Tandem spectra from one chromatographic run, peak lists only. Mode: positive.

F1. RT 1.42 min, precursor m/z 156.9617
strong (>30%): 116.0044 106.9991 146.0058
medium (5-30%): 137.0014 97.9935 125.0100 124.9737 142.9834 147.0070 133.9785 117.0000 133.0315 118.0021 98.9912 119.0126 89.9811 116.9809 113.9629 106.9627 135.9408 138.9947 138.0584 148.0018 99.9908 107.9954 114.9341 127.0344
weak (<5%): 61.9760

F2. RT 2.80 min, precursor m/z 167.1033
strong (>30%): 167.1046
medium (5-30%): 111.0817 108.9480 157.0119 142.0368 139.0480 144.9837 121.9671 140.1148 145.0676 144.0434 133.9780 136.9733 107.0011 129.0277 124.0797 139.0191 151.1030 128.0281 135.0398 143.9966 124.9614 125.9822 126.9494 107.0863 141.1226 115.9801 140.0701

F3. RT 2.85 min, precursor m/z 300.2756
strong (>30%): 300.2773
medium (5-30%): 140.1412 279.0810
weak (<5%): 220.1058 257.2474 223.0315 282.2654 258.1046 221.9331 224.0730 264.2319 298.2943 163.9782 198.1398 223.1355 263.7348 206.1248 247.0845 149.1083 291.7671 185.1071 258.0662 157.0992 179.9631 276.0007 280.2326 107.0287 183.0925

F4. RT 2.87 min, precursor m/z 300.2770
strong (>30%): 300.2786
weak (<5%): 140.1430 263.7290 264.2358 244.2113 209.1502 235.1670 244.9802 240.9908 293.2647 263.7628 298.2045 220.1014 159.0660 174.9599 135.0814 275.2042 276.0799 201.0980 213.0891 171.1270 217.0148 243.0619 261.1767 272.0502 276.9370 161.0931 128.0123

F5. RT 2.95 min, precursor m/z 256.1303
strong (>30%): 256.1297
medium (5-30%): 254.1738 179.9638 168.0840 207.1720 205.0803 234.9418 107.0896 163.1255 201.0614 123.0134 162.1584 219.0014 225.0573 179.1086 186.0099 215.0578 180.1286 128.0641 188.0981 207.9117 133.1027 201.1347 214.1190 150.9538 161.0149 121.0653 127.1176

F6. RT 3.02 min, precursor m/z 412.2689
strong (>30%): 412.2676
medium (5-30%): 410.2484 234.1806
weak (<5%): 201.0755 132.0955 353.1041 205.1372 349.1322 183.0640 287.2055 199.0654 206.0533 409.2220 314.1881 355.1229 141.1462 333.1569 162.9755 190.0984 213.1606 203.0474 106.0713 290.0560 347.1714 257.1333 316.1598 344.1482 383.1436

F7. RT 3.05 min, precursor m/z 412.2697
strong (>30%): 412.2674
medium (5-30%): 410.2449 201.0750 234.1831 333.0952 169.1281
weak (<5%): 228.1672 243.0806 119.0893 140.1478 346.9305 218.0452 346.9824 341.0354 158.0795 149.0937 171.0255 230.1437 358.1072 365.1926 157.0667 210.0755 210.0985 338.2513 147.0858 160.1221 210.0553 177.0883

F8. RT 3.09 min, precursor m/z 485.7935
strong (>30%): 252.1977 299.1669 470.2831 150.8609 158.0836 215.0549 378.8819 431.3010 477.2781 228.1252 211.0170 216.9182 251.0548 425.1789 440.7207 483.2415 323.1128 273.9445 354.9805 464.8890 423.1867 484.2848 259.1288 412.2806 467.3297 413.2652 213.2084 401.1386

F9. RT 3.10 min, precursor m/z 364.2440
strong (>30%): 364.2457
medium (5-30%): 234.1798 362.2375 349.1660 259.0648 222.1349 295.1631 220.1046 242.0640 308.1113 334.1934 113.0622 351.4309 169.0868 309.3002 347.1846 234.1193 245.1251 321.1946 276.1331 194.1261 206.1478 256.0241 274.1753 144.1056 181.1265 233.1219 305.1176

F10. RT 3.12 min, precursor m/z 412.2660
strong (>30%): 412.2639 410.2496
medium (5-30%): 234.1819 201.0725 308.1596 352.9243 153.0614 181.1315 392.1797 386.1567 282.9375 256.1414 181.0164 210.1502 241.1880 332.9059 406.8427 283.1819 298.0178 188.0211 200.0605 271.1414 270.0675
weak (<5%): 235.1902 275.1115 283.1518 298.8774 303.2113

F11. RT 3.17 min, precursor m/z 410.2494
strong (>30%): 410.2498
medium (5-30%): 211.0481 408.2132 257.0624 381.7374 154.9779 229.1115 388.8904 393.1136 132.0425 201.0692 252.9940 366.2306 323.9423 208.1350 339.1184 408.2437 199.0592 250.0710 276.0791 355.1856 181.0428 254.0461 303.0063 382.1575 393.2715 399.2740 174.0235

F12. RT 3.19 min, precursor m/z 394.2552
strong (>30%): 394.2573
medium (5-30%): 392.2395 234.1837 375.2426
weak (<5%): 384.2508 252.1894 392.1844 235.1873 366.2375 335.6987 375.7483 170.0976 132.9410 343.0820 378.2390 163.1535 227.1762 260.1249 305.1764 280.1926 234.1009 353.7515 183.0682 338.2184 324.1977 332.2022 121.1003 240.1446

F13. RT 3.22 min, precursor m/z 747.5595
strong (>30%): 747.5628 729.5544
medium (5-30%): 730.5535 712.5447 693.5348 711.5445 657.5164 161.1326 191.1785 694.5281 695.5298 135.1139
weak (<5%): 368.3223 297.2596 586.4688 173.1311 675.5182 731.5590 639.5015 635.3201 641.5056 676.5207 257.1896 674.7553 259.2379 587.6719 164.1507 109.0728

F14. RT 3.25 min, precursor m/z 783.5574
strong (>30%): 783.5582
medium (5-30%): 207.1088 388.1894 165.0937 514.8849 640.6781 677.9248 683.8350 392.2586 398.3646 430.9394 226.9631 457.2302 492.4011 212.2067 239.1739 473.2078 343.1924 708.8285 215.0664 235.0914 295.1935 484.4659 680.8923 545.2814 620.7697 671.4490 478.2130

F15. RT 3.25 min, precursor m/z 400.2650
strong (>30%): 400.2687
medium (5-30%): 391.2579 391.7604 382.2564 343.1981 296.2065 321.0051 212.2015 312.0888 251.1428 259.1638 286.2044 149.0644 324.2476 373.2479 161.0877 223.1145 305.1901 142.1273 144.0598 300.9145 335.6863 297.2007 306.9102 239.1031 362.9442 137.0967 221.1093

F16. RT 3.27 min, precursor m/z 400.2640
strong (>30%): 400.2664
medium (5-30%): 212.2012 335.1968 391.2614 382.2547 397.2140 382.7519 391.7545 373.2447
weak (<5%): 213.2042 339.2440 331.2278 296.2053 278.6953 321.2233 194.1564 380.7824 280.1525 308.7996 351.2514 305.7120 183.0762 343.1778 234.0764 317.1909 329.1510 379.7151 155.1047

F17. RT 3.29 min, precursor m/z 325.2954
strong (>30%): 325.2964
medium (5-30%): 277.0129 289.1823 263.1325 285.9349 207.1372 235.9220 126.1342 253.1178 162.9829 210.9501 279.0838 164.9760 264.9209 109.1016 182.1239 193.1203 283.0512 227.1278 233.1637 227.8843 235.1340 144.0957 249.1437 253.1558 105.0670 217.1201 263.9532

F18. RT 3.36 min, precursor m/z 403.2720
strong (>30%): 400.7678 400.2630 401.2675
medium (5-30%): 391.7560 403.2729 325.2059 382.7589 382.2589 392.2635 173.0852 268.9501 342.2528 389.2371 321.3939 237.0271 373.2552 326.7072 348.2735 317.7328 394.2598 197.9044 393.7689 133.0051 347.6943 198.1256 375.2644 139.0049 286.1977

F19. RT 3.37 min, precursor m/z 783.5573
strong (>30%): 783.5576
weak (<5%): 780.5511 781.0467 671.4227 781.5534 765.5455 313.2149 376.2445 395.2603 394.2525 672.4434 412.2697 705.7953 613.5063 336.2152 318.6949 337.7058 352.2628 335.7081 391.7660 374.2506 500.8505 425.1374 524.5767 689.5303 234.1858 382.2517 628.4149

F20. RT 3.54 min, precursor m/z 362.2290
strong (>30%): 362.2303
weak (<5%): 234.1852 324.2008 212.1979 246.9933 248.9679 280.1389 297.2314 302.8370 305.1725 286.0662 321.0941 246.2276 205.0800 174.0553 105.0385 98.0736 129.0524 199.0904 256.7374 277.2316 280.1955 303.1627 281.0591 348.1507 285.1883 326.2036 146.0567

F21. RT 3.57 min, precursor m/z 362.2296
strong (>30%): 362.2310
medium (5-30%): 234.1813
weak (<5%): 343.2291 135.0859 236.1026 296.0694 287.1445 153.0571 332.0168 205.9846 207.1173 137.0989 193.2062 213.1965 291.2094 211.0630 338.0423 347.1896 107.0841 199.1669 302.2244 206.1274 111.0413 321.1298 328.2522 151.0332 229.1210 263.1326

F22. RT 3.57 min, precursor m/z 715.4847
strong (>30%): 376.2451 362.2315
medium (5-30%): 363.2310 234.1798 364.2427 377.2475 421.3253 280.8156 358.1558 402.8141 629.4179 605.9573 597.3505 611.7573 378.2603 509.8255 671.3798 307.1441 343.1885 654.8054 281.1359 233.1028 235.1951 304.3040 540.7361
weak (<5%): 400.7953 379.9538

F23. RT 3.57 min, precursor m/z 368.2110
strong (>30%): 368.2143 354.2637 180.0830 214.9174 314.0058 169.0474 213.1297 248.9020 252.8932 141.0562 366.1945 142.1228 291.1924 315.0704
medium (5-30%): 202.1152 125.0948 151.1468 158.9629 335.2195 304.9188 212.2001 258.0786 122.0988 275.1479 307.0461 350.2718 177.0537 196.1303

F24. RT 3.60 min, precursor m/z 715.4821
strong (>30%): 376.2460 362.2298
medium (5-30%): 377.2475 363.2306 378.2537
weak (<5%): 234.1827 364.2422 159.8046 292.9575 379.2545 336.1455 515.6161 188.8706 233.1121 264.7589 144.1148 140.9616 212.1978 563.6658 367.2258 317.2147 343.1514 381.1392 428.0309 621.7909 295.0666 380.1773 575.7607

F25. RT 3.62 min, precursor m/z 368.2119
strong (>30%): 368.2130
medium (5-30%): 169.0479 212.2021 170.0499 167.1404 365.2409 147.0178 334.2684 323.1295 229.0663 190.1073 290.8251 366.2534 245.0231 257.8447 263.3000 354.2596 167.0606 171.0979 311.0797 222.1607 99.0416 238.1125 302.8815 156.0998 196.9000 126.0915 128.1020

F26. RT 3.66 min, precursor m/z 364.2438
strong (>30%): 364.2445 362.2280
medium (5-30%): 234.1835 281.9436 158.9577 109.0620 261.0089 169.0480 332.2194 141.1175 308.7883 329.2622 269.9755 219.1098 235.1869 230.9318 193.2446 338.7081
weak (<5%): 226.9596 140.1403 320.2205 248.9173 301.2179 347.2076 169.1225 300.8901 338.9081 212.1161

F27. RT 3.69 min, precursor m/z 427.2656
strong (>30%): 427.2654
medium (5-30%): 425.2258 396.1927 248.0700 288.9184 60.9445 203.9297 349.1162 262.1767 314.2011 336.2107 409.2477
weak (<5%): 425.3503 159.0353 413.1568 264.1500 368.8212 398.1757 400.0297 197.0563 279.1265 312.9817

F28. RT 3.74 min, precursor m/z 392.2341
strong (>30%): 392.2369
medium (5-30%): 153.0524 376.2445 347.2309 349.1808 367.1771 143.0848 351.2093 311.9345 205.1260 372.2531 252.8778 332.8847
weak (<5%): 152.0685 217.0971 283.1221 343.6981 119.0894 199.1104 191.0656 223.1059 339.3652 293.8344 367.2229 378.2158 175.1075 226.9810 250.1474

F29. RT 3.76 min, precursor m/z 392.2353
strong (>30%): 392.2390
medium (5-30%): 346.2361 153.0512 376.2461 347.2308
weak (<5%): 390.2581 194.1891 378.2292 288.9151 179.0965 198.1175 285.1453 297.9634 188.0842 389.1906 234.1809 305.1338 321.2232 375.0912 253.9773 383.0388 335.1109 319.1611 312.0999 345.1641 357.2117 390.2279 119.0829

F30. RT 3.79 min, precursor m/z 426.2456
strong (>30%): 426.2460
medium (5-30%): 367.2020 262.1793 335.2040 362.2369 192.0988 363.2375 383.2686 364.2449 287.0878 184.1793 278.0813
weak (<5%): 91.0531 258.0632 360.8887 368.1947 179.0645 316.2167 326.2654 336.2012 245.0272 420.2442 337.9223 351.1884 380.2451 383.2063 384.7234 194.1917

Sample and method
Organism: Cyanobacteria
MS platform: maXis
Preparation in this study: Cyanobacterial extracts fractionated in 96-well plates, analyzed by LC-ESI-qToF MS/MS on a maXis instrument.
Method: LC-ESI-qToF MS/MS, maXis
Study: Cyanobacteria
